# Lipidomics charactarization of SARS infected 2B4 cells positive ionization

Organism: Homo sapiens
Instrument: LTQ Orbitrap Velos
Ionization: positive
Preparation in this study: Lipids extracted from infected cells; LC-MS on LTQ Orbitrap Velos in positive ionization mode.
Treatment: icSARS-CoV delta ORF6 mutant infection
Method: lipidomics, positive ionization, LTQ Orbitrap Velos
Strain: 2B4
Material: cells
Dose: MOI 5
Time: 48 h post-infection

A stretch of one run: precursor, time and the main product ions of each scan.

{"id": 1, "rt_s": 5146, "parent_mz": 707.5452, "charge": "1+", "peaks": [[184.1136, 1000], [185.0405, 219], [414.2032, 96], [455.3542, 67], [468.2546, 75], [488.2528, 65], [561.6993, 199], [563.4788, 73], [580.5619, 72], [581.5161, 118], [583.7033, 125], [592.4899, 76], [605.6093, 73], [622.5285, 80], [659.6727, 64], [672.5923, 62], [689.6622, 583], [691.3459, 148]]}

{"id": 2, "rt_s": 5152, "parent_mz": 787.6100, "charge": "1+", "peaks": [[184.0251, 1000], [185.0525, 155], [475.3384, 50], [531.5845, 64], [545.6178, 66], [559.6813, 69], [606.5324, 252], [651.6331, 54], [729.5868, 71], [745.4766, 63], [769.4882, 78]]}

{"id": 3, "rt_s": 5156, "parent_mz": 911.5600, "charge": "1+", "peaks": [[264.9413, 49], [283.0284, 324], [627.5226, 59], [629.6193, 157], [649.5751, 52], [650.5676, 97], [651.5477, 1000], [669.6290, 55]]}

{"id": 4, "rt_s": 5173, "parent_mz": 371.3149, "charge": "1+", "peaks": [[111.1374, 47], [129.0107, 285], [147.0495, 343], [241.1943, 392], [259.1878, 1000], [283.3250, 43], [353.4176, 81], [355.0728, 175]]}

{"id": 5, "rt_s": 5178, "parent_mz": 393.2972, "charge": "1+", "peaks": [[129.9624, 75], [239.2271, 119], [243.2504, 104], [256.9533, 154], [262.0943, 88], [263.1884, 175], [267.2694, 81], [281.3153, 526], [287.3125, 99], [322.2869, 147], [323.1959, 109], [350.3327, 91], [351.3630, 142], [357.3868, 156], [364.1528, 188], [365.2021, 72], [375.3707, 1000], [376.1862, 174]]}

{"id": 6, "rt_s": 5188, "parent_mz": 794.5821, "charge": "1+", "peaks": [[184.0070, 176], [438.2464, 53], [457.2462, 66], [459.2045, 42], [495.5754, 111], [509.5075, 79], [521.4586, 308], [522.6278, 43], [523.5134, 1000], [535.6358, 175], [537.5688, 231], [549.5364, 365], [551.5914, 177], [577.7101, 49], [653.6091, 258], [735.5999, 264], [777.7046, 81]]}

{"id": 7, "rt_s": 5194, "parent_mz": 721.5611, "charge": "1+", "peaks": [[184.0158, 377], [184.9534, 81], [284.2224, 43], [469.3172, 66], [595.4464, 1000], [597.7843, 102], [603.6276, 41], [606.5046, 100], [623.5636, 115], [661.4349, 143], [686.8127, 48], [703.6865, 219], [704.5798, 151]]}

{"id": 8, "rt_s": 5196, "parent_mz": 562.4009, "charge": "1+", "peaks": [[235.0440, 103], [256.1725, 225], [260.1711, 99], [305.0775, 119], [312.3895, 100], [325.3206, 205], [391.3452, 96], [418.3747, 204], [430.9001, 184], [434.4017, 107], [459.4477, 105], [461.4079, 214], [475.2004, 128], [477.0916, 237], [502.5858, 164], [518.4140, 149], [544.4707, 1000], [545.3074, 419]]}

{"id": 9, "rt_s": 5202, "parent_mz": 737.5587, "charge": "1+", "peaks": [[263.2630, 901], [292.1254, 154], [339.3901, 248], [475.3578, 451], [494.5947, 172], [527.9115, 159], [579.3318, 180], [601.9509, 408], [610.4238, 216], [613.7068, 534], [614.4276, 233], [625.6707, 163], [677.5957, 311], [678.4850, 367], [695.5739, 171], [704.8494, 166], [719.8473, 1000], [720.5947, 288]]}

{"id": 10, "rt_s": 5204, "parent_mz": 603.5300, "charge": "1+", "peaks": [[163.0758, 54], [245.2208, 90], [247.2710, 232], [263.3125, 81], [265.3130, 1000], [266.1368, 137], [305.1435, 142], [313.3112, 73], [319.3428, 248], [321.3075, 278], [333.1797, 214], [339.3982, 183], [341.3901, 975], [519.3022, 64], [529.5265, 153], [585.5746, 392], [586.6702, 140], [595.0608, 107]]}

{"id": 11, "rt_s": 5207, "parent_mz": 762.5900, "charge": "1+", "peaks": [[184.0061, 1000], [185.0860, 342], [185.9907, 132], [283.2827, 60], [449.5122, 42], [479.3067, 58], [489.4509, 47], [498.4479, 51], [506.5191, 89], [519.4503, 97], [549.7032, 41], [577.5472, 252], [703.5968, 54], [719.6901, 110], [744.1711, 41], [744.8709, 94], [745.7776, 61]]}

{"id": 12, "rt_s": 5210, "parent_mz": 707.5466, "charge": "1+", "peaks": [[184.0143, 1000], [185.0167, 299], [381.3802, 94], [451.4790, 89], [501.4156, 98], [503.0501, 73], [512.2979, 109], [519.8516, 65], [545.6696, 73], [561.6705, 266], [566.5389, 133], [581.4784, 459], [591.5460, 91], [622.7537, 74], [647.6345, 142], [649.6927, 151], [689.6058, 157], [690.5791, 97]]}

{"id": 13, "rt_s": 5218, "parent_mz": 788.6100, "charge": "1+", "peaks": [[184.0043, 1000], [185.0780, 79], [531.4819, 76], [573.6402, 51], [603.6843, 293], [607.6119, 80], [647.6320, 244], [648.6252, 53], [729.6091, 256], [745.6002, 175], [746.4642, 43], [770.7653, 56], [771.7228, 122]]}

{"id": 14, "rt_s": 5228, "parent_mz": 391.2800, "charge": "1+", "peaks": [[113.0999, 420], [133.1334, 145], [139.1561, 72], [149.0468, 918], [167.1173, 221], [195.1180, 588], [247.1677, 119], [250.9757, 87], [261.0562, 766], [279.1627, 1000], [285.3185, 181], [303.2957, 97], [309.2934, 129], [329.1578, 107], [331.2348, 118], [333.2513, 73], [373.3801, 178], [374.2755, 148]]}

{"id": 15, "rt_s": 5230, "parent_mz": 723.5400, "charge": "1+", "peaks": [[364.2676, 68], [577.6345, 55], [596.4313, 47], [597.4792, 153], [599.5520, 1000], [625.6539, 160], [705.6127, 57], [706.5884, 110]]}

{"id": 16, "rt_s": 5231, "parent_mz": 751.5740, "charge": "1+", "peaks": [[240.8576, 157], [361.3145, 357], [364.3390, 958], [365.2746, 795], [387.4114, 402], [388.3388, 347], [390.2850, 571], [391.3419, 409], [392.3200, 232], [393.3294, 171], [466.4683, 127], [480.4958, 125], [610.6930, 166], [627.6160, 586], [708.5039, 160], [733.0338, 123], [733.7585, 1000], [734.8394, 142]]}

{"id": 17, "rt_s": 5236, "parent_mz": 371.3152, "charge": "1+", "peaks": [[111.0546, 41], [129.0032, 281], [147.0001, 239], [241.1116, 282], [259.1598, 1000], [355.0834, 125]]}

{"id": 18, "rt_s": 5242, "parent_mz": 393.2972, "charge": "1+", "peaks": [[137.1734, 105], [171.1504, 115], [179.1058, 122], [239.1255, 135], [247.1001, 165], [257.1982, 204], [266.1230, 142], [269.1274, 116], [281.2470, 730], [287.2178, 158], [322.3636, 509], [333.3773, 313], [336.2717, 116], [337.3439, 113], [351.3977, 155], [375.3127, 1000], [376.0651, 108], [377.3286, 144]]}

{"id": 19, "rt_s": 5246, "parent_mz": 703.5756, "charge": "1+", "peaks": [[184.0040, 1000], [364.2331, 118], [365.2858, 48], [685.6245, 198]]}

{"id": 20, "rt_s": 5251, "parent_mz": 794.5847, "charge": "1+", "peaks": [[184.0170, 264], [459.3443, 58], [493.5608, 54], [495.5815, 193], [507.5098, 49], [509.5543, 110], [521.5843, 511], [522.5243, 81], [523.5005, 1000], [535.6093, 217], [537.5749, 225], [549.5485, 536], [551.4996, 181], [563.4567, 91], [653.6522, 299], [735.5786, 281], [777.1811, 151], [777.8723, 59]]}

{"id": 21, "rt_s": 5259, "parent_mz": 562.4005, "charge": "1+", "peaks": [[264.2674, 77], [278.3207, 76], [283.0502, 86], [295.2612, 68], [308.3472, 221], [314.3058, 110], [326.3337, 210], [340.1810, 117], [403.1606, 85], [450.3952, 94], [475.3163, 135], [492.7550, 124], [500.4596, 78], [526.5377, 80], [532.3971, 178], [544.0063, 303], [544.6830, 1000], [545.7168, 521]]}

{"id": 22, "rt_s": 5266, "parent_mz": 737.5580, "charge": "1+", "peaks": [[261.2289, 148], [263.2704, 1000], [367.3073, 119], [378.4224, 130], [421.2966, 103], [437.3696, 250], [509.5160, 144], [519.2572, 153], [578.7288, 106], [591.5999, 129], [604.8610, 109], [611.3497, 513], [613.5725, 641], [636.6118, 120], [650.5784, 122], [701.5779, 118], [720.0240, 778], [720.7686, 163]]}

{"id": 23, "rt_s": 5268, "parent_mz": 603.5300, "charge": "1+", "peaks": [[135.1581, 153], [137.1074, 74], [189.1660, 69], [247.1969, 207], [263.2039, 111], [265.2661, 1000], [267.2741, 103], [313.2574, 84], [319.2885, 198], [321.2498, 263], [323.3322, 74], [339.2897, 89], [341.3969, 775], [347.3342, 74], [483.4376, 97], [529.6244, 143], [585.4325, 159], [586.5476, 186]]}

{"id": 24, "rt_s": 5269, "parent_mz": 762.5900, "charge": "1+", "peaks": [[184.0383, 1000], [185.0654, 227], [186.0488, 97], [378.2702, 50], [385.2909, 45], [506.2106, 48], [577.6089, 110], [621.4715, 48], [719.5770, 54], [745.0324, 167]]}

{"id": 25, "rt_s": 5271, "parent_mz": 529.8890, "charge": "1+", "peaks": [[177.1857, 159], [301.0630, 157], [307.2777, 125], [309.2776, 139], [337.6968, 137], [385.4179, 170], [389.3112, 302], [399.1827, 118], [401.2744, 213], [428.7737, 120], [470.3996, 216], [471.7213, 226], [493.5055, 278], [501.5551, 178], [511.5882, 1000], [512.4014, 861], [513.3201, 792], [521.5671, 227]]}

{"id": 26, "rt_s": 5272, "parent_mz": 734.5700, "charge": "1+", "peaks": [[184.0017, 1000], [184.9996, 52], [520.3367, 41], [716.5890, 182]]}

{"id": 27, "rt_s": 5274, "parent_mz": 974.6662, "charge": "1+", "peaks": [[319.2275, 857], [500.3992, 410], [611.5717, 627], [612.5400, 720], [699.6885, 360], [703.7813, 482], [720.4170, 549], [725.8474, 628], [801.5364, 604], [838.5405, 446], [843.7461, 621], [855.4611, 578], [886.7762, 333], [889.9172, 962], [912.8192, 852], [938.9073, 1000], [940.1934, 365], [943.2997, 943]]}

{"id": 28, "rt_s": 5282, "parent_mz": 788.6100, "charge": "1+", "peaks": [[183.9831, 1000], [185.0941, 67], [463.2728, 64], [521.4396, 41], [531.5297, 60], [532.5150, 102], [545.5156, 46], [603.7093, 188], [607.5070, 54], [647.6435, 266], [729.5604, 221], [745.4980, 226], [770.7180, 102], [771.7100, 80]]}

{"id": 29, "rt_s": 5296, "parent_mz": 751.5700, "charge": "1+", "peaks": [[283.3394, 98], [310.2731, 122], [362.3790, 114], [364.2451, 479], [365.3824, 346], [387.2974, 235], [388.3113, 194], [390.3460, 254], [391.3107, 291], [392.3511, 191], [446.3679, 109], [591.6293, 104], [615.8385, 94], [626.6104, 93], [627.5765, 377], [630.4172, 105], [691.5424, 125], [733.6022, 1000]]}

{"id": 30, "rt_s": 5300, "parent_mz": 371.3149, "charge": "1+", "peaks": [[111.1155, 62], [129.0951, 220], [133.1089, 41], [147.0138, 261], [177.0740, 43], [241.1490, 373], [259.1476, 1000], [353.3732, 53], [355.1347, 74]]}

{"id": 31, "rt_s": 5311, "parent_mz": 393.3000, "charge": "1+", "peaks": [[89.0894, 64], [133.1623, 242], [140.8962, 65], [169.1098, 86], [170.1436, 81], [177.1069, 135], [186.1528, 130], [193.1053, 94], [239.0679, 244], [251.0721, 101], [281.1427, 1000], [283.3199, 123], [295.3507, 351], [322.2751, 628], [357.2704, 101], [375.3066, 877], [376.3306, 107], [383.9618, 116]]}

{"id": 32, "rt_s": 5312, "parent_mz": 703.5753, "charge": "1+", "peaks": [[184.0249, 1000], [364.3005, 138], [365.3925, 91], [685.6732, 229], [686.5963, 69]]}

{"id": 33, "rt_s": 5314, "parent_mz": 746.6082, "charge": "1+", "peaks": [[184.0056, 1000], [605.6389, 849], [703.5392, 208], [704.5383, 86], [729.6346, 62]]}

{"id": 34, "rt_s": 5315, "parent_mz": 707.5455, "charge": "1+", "peaks": [[184.0289, 1000], [185.1479, 333], [367.4553, 61], [421.3107, 75], [454.3529, 44], [496.7062, 55], [497.3605, 56], [561.6143, 57], [563.1332, 61], [571.5695, 121], [581.4402, 69], [583.5578, 89], [592.6303, 142], [609.6957, 80], [625.3198, 61], [643.6348, 46], [672.6524, 98], [689.7362, 83]]}

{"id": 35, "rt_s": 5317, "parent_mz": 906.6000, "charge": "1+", "peaks": [[549.5953, 94], [551.5709, 88], [563.6662, 97], [605.4113, 231], [606.2332, 129], [607.6570, 239], [623.6474, 70], [625.4801, 96], [626.5410, 89], [635.8149, 88], [646.6027, 100], [649.8121, 67], [661.8981, 84], [821.5465, 1000], [824.6609, 86], [847.7935, 123], [888.5605, 163], [889.9742, 66]]}

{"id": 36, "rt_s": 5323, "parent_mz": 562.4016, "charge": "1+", "peaks": [[219.2378, 177], [298.2436, 164], [310.2700, 428], [326.3207, 195], [340.1056, 188], [363.3128, 189], [391.3917, 216], [427.1082, 277], [430.3864, 407], [431.2596, 228], [438.6505, 201], [460.4096, 244], [502.1626, 181], [502.9217, 325], [526.8825, 295], [544.5841, 1000], [545.5734, 658], [553.9990, 430]]}

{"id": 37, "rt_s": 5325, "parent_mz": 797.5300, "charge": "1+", "peaks": [[120.9663, 115], [184.0730, 317], [195.0025, 119], [320.6874, 43], [339.2886, 541], [441.2379, 175], [459.2473, 1000], [524.4744, 68], [533.2779, 42], [797.5285, 75]]}

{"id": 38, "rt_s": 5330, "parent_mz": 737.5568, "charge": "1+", "peaks": [[263.2040, 727], [285.3232, 195], [362.1085, 151], [455.2382, 178], [473.3757, 201], [475.4839, 280], [519.3078, 171], [591.6134, 456], [601.6413, 160], [613.4489, 445], [618.2084, 173], [679.7747, 142], [684.5205, 226], [693.3633, 222], [702.6598, 271], [718.7655, 204], [719.8408, 1000], [720.7773, 178]]}

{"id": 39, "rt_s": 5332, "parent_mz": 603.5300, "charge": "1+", "peaks": [[135.0223, 68], [149.0971, 88], [151.1615, 84], [163.1155, 68], [191.1806, 58], [263.2896, 89], [265.2105, 1000], [305.1993, 71], [313.3747, 105], [321.3319, 311], [333.2452, 124], [339.2680, 115], [341.2552, 759], [445.2201, 130], [467.1638, 59], [529.5679, 118], [585.5741, 252], [586.5963, 82]]}

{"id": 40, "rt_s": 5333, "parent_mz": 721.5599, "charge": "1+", "peaks": [[184.0404, 349], [185.1171, 97], [429.2747, 50], [465.3605, 51], [469.2361, 147], [512.3606, 45], [533.4103, 52], [551.1149, 74], [585.4890, 47], [590.6201, 82], [595.4321, 1000], [596.3538, 150], [597.6361, 382], [606.4210, 249], [623.5090, 60], [661.5110, 237], [701.4974, 48], [704.2490, 292]]}

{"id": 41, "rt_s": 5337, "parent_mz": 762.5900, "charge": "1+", "peaks": [[184.1165, 1000], [185.1063, 248], [186.0355, 99], [378.3682, 83], [505.5034, 54], [508.0844, 46], [577.5673, 293], [621.6465, 109], [703.4381, 62], [719.5672, 56], [744.5637, 151], [745.6510, 70]]}

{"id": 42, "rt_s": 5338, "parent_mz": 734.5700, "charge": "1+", "peaks": [[183.9966, 1000], [184.9708, 43], [716.4592, 52], [717.8463, 67]]}

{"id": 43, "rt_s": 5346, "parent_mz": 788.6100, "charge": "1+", "peaks": [[183.9816, 1000], [185.0828, 56], [460.1879, 44], [531.5913, 101], [603.5287, 198], [607.2614, 83], [647.6219, 113], [729.5188, 200], [730.5875, 49], [745.5790, 91], [770.4459, 89], [771.6025, 173]]}

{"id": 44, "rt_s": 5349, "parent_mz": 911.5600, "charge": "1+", "peaks": [[282.9504, 369], [629.5693, 163], [649.5800, 50], [650.6263, 90], [651.5616, 1000], [669.6442, 80], [893.9249, 44]]}

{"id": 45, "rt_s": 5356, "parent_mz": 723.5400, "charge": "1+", "peaks": [[364.3350, 64], [597.5419, 43], [599.5955, 1000], [600.5715, 64], [705.6487, 96], [706.5500, 65]]}

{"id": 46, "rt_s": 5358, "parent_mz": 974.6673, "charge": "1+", "peaks": [[366.2336, 232], [441.0853, 134], [452.6541, 173], [508.3002, 124], [630.8320, 120], [651.9085, 246], [655.8759, 1000], [675.6351, 102], [692.0535, 253], [701.9961, 146], [703.7899, 240], [711.6105, 110], [715.7615, 214], [808.8767, 123], [838.6903, 207], [843.5717, 793], [889.5091, 114], [957.7584, 573]]}

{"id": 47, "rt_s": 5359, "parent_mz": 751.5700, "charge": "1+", "peaks": [[247.2633, 151], [266.2107, 141], [361.3363, 191], [364.3224, 1000], [365.2732, 787], [387.2440, 387], [390.3519, 299], [391.3149, 289], [393.3021, 190], [395.4144, 141], [570.4630, 146], [605.5524, 142], [610.7861, 173], [627.7183, 718], [692.5246, 386], [708.5955, 489], [733.6642, 692], [734.7817, 159]]}

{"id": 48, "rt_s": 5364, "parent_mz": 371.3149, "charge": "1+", "peaks": [[128.9663, 322], [146.9882, 361], [241.1022, 343], [259.1465, 1000], [268.3289, 40], [353.3563, 41], [354.9460, 179]]}

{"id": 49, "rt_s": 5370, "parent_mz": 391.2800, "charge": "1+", "peaks": [[113.1378, 493], [133.1519, 109], [149.0446, 739], [167.0440, 103], [177.2188, 150], [195.0835, 500], [247.3100, 65], [257.2175, 44], [261.1006, 649], [279.1830, 1000], [285.3141, 226], [309.1820, 80], [329.3233, 52], [331.2520, 48], [349.2966, 56], [355.3035, 78], [373.3071, 299]]}

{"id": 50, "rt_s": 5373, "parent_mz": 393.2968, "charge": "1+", "peaks": [[135.1771, 59], [141.1631, 44], [148.9773, 70], [169.1345, 55], [239.1660, 142], [245.2590, 51], [257.1942, 41], [261.1392, 50], [281.1943, 489], [322.3178, 143], [331.2401, 61], [333.3970, 99], [335.3653, 44], [349.3065, 67], [359.2886, 57], [375.3003, 1000], [376.1936, 60], [385.1415, 46]]}

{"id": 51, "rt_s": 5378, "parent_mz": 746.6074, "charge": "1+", "peaks": [[184.0184, 1000], [605.6177, 791], [703.5175, 207], [728.3369, 41], [729.4761, 111]]}

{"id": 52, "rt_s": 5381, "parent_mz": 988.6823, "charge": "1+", "peaks": [[561.4694, 388], [601.7901, 327], [627.9716, 736], [629.7932, 495], [633.7278, 370], [634.8723, 367], [660.3071, 283], [689.8051, 1000], [692.1955, 321], [703.6606, 409], [704.6216, 335], [717.9020, 471], [788.8782, 371], [852.7597, 922], [901.3720, 286], [903.7523, 988], [965.1908, 578], [971.6004, 712]]}

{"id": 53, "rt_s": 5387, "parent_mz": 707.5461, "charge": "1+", "peaks": [[184.0961, 1000], [185.0817, 104], [561.6472, 90], [571.2285, 53], [580.5660, 83], [581.4640, 98], [583.5626, 71], [592.7837, 45], [622.1503, 61], [625.6902, 43], [642.7623, 42], [665.3697, 68], [672.5511, 43], [673.4745, 51], [689.5831, 71]]}

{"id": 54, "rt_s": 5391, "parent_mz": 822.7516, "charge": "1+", "peaks": [[184.1416, 57], [464.3385, 44], [521.5718, 50], [523.5771, 347], [535.5666, 89], [537.5528, 182], [549.5360, 776], [550.6274, 79], [551.5568, 1000], [563.6557, 164], [565.6517, 41], [577.5686, 254], [681.6663, 44], [805.7796, 109]]}

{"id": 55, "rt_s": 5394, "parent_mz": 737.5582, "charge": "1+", "peaks": [[245.3001, 381], [263.2260, 936], [311.3573, 314], [325.1812, 293], [360.3209, 221], [473.4006, 230], [479.3400, 617], [489.5043, 221], [591.7809, 1000], [601.3548, 459], [611.8506, 306], [613.5285, 702], [614.7388, 219], [663.7062, 282], [679.5952, 285], [702.5648, 315], [719.6221, 247], [728.5425, 464]]}

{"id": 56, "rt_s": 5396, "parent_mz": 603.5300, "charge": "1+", "peaks": [[163.1435, 65], [165.1548, 77], [245.2427, 55], [247.1907, 211], [249.2012, 49], [263.3298, 104], [265.2241, 1000], [266.2914, 49], [321.3599, 202], [333.1516, 67], [341.2977, 619], [342.2622, 90], [445.3652, 104], [519.3625, 49], [529.5900, 147], [585.4639, 225], [586.4348, 118], [594.9449, 161]]}

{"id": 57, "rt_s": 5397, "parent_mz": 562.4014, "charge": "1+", "peaks": [[166.0595, 138], [243.9492, 100], [283.2133, 298], [293.3177, 154], [359.2055, 203], [417.3109, 118], [427.2744, 110], [428.3544, 106], [430.1844, 123], [431.4569, 129], [456.4796, 134], [475.1034, 345], [477.1526, 173], [502.4392, 357], [527.4574, 369], [544.4507, 1000], [545.3756, 782], [553.8863, 564]]}

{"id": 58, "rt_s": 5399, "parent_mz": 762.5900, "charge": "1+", "peaks": [[184.0223, 1000], [185.0953, 317], [186.0999, 127], [506.3922, 50], [577.6350, 290], [621.5615, 58], [744.9929, 70], [745.7296, 89]]}

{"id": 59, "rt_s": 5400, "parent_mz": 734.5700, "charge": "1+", "peaks": [[184.0626, 1000], [716.5906, 40], [717.7648, 60]]}

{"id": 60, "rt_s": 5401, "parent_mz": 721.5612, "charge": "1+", "peaks": [[109.0682, 61], [111.1154, 58], [184.0729, 1000], [185.0760, 104], [199.1685, 64], [227.0381, 49], [267.7396, 54], [309.0345, 55], [332.7921, 60], [343.0537, 117], [469.1904, 62], [578.0483, 55], [595.3353, 103], [598.1880, 63], [623.1024, 66], [703.7428, 55], [707.1570, 60]]}

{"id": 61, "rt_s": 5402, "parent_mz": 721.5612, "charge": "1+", "peaks": [[184.0195, 334], [185.0522, 72], [465.8434, 57], [469.3464, 160], [595.3386, 1000], [596.3846, 78], [597.6307, 277], [598.6003, 57], [606.4852, 102], [620.6573, 48], [634.7441, 43], [661.5370, 66], [703.5814, 95], [704.6159, 136], [710.0217, 63]]}
